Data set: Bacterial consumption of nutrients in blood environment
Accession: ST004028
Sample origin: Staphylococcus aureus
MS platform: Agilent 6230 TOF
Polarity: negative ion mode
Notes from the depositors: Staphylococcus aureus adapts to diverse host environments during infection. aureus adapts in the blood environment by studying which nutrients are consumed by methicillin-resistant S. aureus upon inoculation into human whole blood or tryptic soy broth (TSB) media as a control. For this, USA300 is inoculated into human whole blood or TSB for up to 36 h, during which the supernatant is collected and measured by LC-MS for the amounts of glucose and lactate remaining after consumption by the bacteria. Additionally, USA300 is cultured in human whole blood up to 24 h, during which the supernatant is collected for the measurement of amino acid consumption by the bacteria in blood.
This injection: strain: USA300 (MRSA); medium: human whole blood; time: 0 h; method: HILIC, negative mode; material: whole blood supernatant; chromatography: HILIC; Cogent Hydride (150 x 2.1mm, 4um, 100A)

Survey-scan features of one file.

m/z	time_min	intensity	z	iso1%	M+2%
180.051	5.38	2.7e5	-	-	-
223.045	5.38	5.1e4	-	-	-
112.040	5.38	4.8e4	-	-	-
119.035	5.39	1.5e5	1	8	-
180.971	5.41	3.5e5	-	-	-
573.318	5.41	7.0e4	-	-	-
699.476	5.44	6.3e4	-	-	-
132.922	5.46	5.8e4	-	-	-
656.883	5.54	1.4e5	1	13	-
588.896	5.56	1.6e5	-	-	-
316.946	5.58	1.3e5	-	-	-
452.921	5.58	1.3e5	-	-	-
724.871	5.63	1.2e5	-	-	-
860.845	5.63	6.8e4	-	-	-
928.833	5.63	5.4e4	-	-	-
996.820	5.63	4.4e4	-	-	-
792.858	5.68	9.1e4	1	17	-
384.933	5.71	1.8e5	-	-	-
723.501	6.46	1.4e5	1	43	14
791.488	6.48	8.0e4	1	44	12
520.908	6.58	1.6e5	-	-	-
740.845	6.91	4.8e4	1	21	-
791.488	6.96	6.0e4	1	42	-
723.501	6.98	1.1e5	1	44	13
672.857	6.98	5.1e4	-	-	-
604.870	7.19	5.5e4	-	-	-
536.882	7.23	5.4e4	-	-	-
468.895	7.29	5.0e4	1	16	-
400.907	7.91	5.3e4	-	-	-
332.920	8.18	5.8e4	-	-	-
348.894	8.92	4.3e4	-	-	-
280.907	9.06	5.9e4	-	-	-
949.668	9.19	4.8e4	1	63	22
212.920	9.21	6.1e4	-	-	-
364.868	9.21	4.6e4	-	-	-
301.000	9.27	1.1e5	-	-	-
128.958	9.32	3.4e5	-	-	-
302.998	9.36	5.3e4	-	-	-
196.945	9.54	1.4e5	-	-	-
233.097	9.56	6.3e4	1	15	-
459.325	10.04	1.4e5	-	-	-
505.331	10.09	1.2e5	-	-	-
460.329	10.14	5.4e4	1	25	-
506.334	10.14	4.4e4	1	29	-
573.318	10.31	1.0e5	1	37	11
321.081	10.34	5.3e4	-	-	-
100.967	10.37	5.6e4	-	-	-
144.976	10.51	2.7e5	-	-	-
98.971	10.51	8.2e4	1	7	-
296.099	10.56	5.2e4	-	-	-
233.097	10.59	1.1e5	1	15	-
347.096	10.61	5.9e5	1	16	2
279.108	10.61	2.2e5	1	16	2
337.076	10.67	5.3e4	1	16	-
264.933	10.89	1.2e5	-	-	-
364.086	10.89	7.5e4	-	-	-
302.099	11.02	7.2e4	1	14	-
378.102	11.02	4.6e4	-	-	-
216.933	11.07	1.2e5	1	9	78
330.077	11.07	1.1e5	1	13	-
126.986	11.11	6.4e4	-	-	-
302.100	11.26	8.7e4	1	12	-
132.867	11.31	5.9e4	-	-	-
129.975	11.34	1.5e5	-	-	-
134.864	11.34	6.5e4	-	-	-
180.972	11.36	6.6e5	-	-	-
102.956	11.44	7.5e4	-	-	-
154.061	11.66	1.1e6	1	9	1
290.036	11.66	5.9e5	1	11	2
222.048	11.66	4.2e5	1	12	2
268.054	11.66	2.9e5	1	11	3
331.112	11.66	2.5e5	1	16	3
239.039	11.66	1.4e5	1	9	-
308.133	11.66	1.0e5	-	-	-
309.130	11.66	9.8e4	1	17	-
306.010	11.66	4.6e4	1	20	-
267.056	11.67	1.8e5	-	-	-
350.154	11.69	4.4e4	-	-	-
199.069	11.71	4.6e4	1	13	-
309.078	11.72	8.8e4	-	-	-
322.148	11.74	4.3e4	-	-	-
216.058	11.76	4.3e4	-	-	-
299.169	11.77	1.1e5	1	14	-
119.035	11.79	4.6e5	1	8	-
281.072	11.81	7.5e5	1	11	-
213.084	11.81	1.2e5	1	10	-
297.045	11.81	4.3e4	-	-	-
173.103	11.82	2.3e5	1	9	-
307.150	11.82	1.3e5	1	18	-
287.096	11.82	6.5e4	-	-	-
341.191	11.82	5.2e4	1	19	-
313.184	11.91	2.8e5	1	16	-
241.091	11.91	1.7e5	1	15	-
230.075	11.92	2.5e5	-	-	-
212.964	11.92	2.1e5	-	-	-
145.097	11.92	1.0e5	1	8	-
291.203	11.92	5.3e4	1	18	-
248.960	11.96	1.0e6	1	5	1
204.966	11.96	6.4e4	-	-	-
254.960	11.97	5.8e4	1	18	-
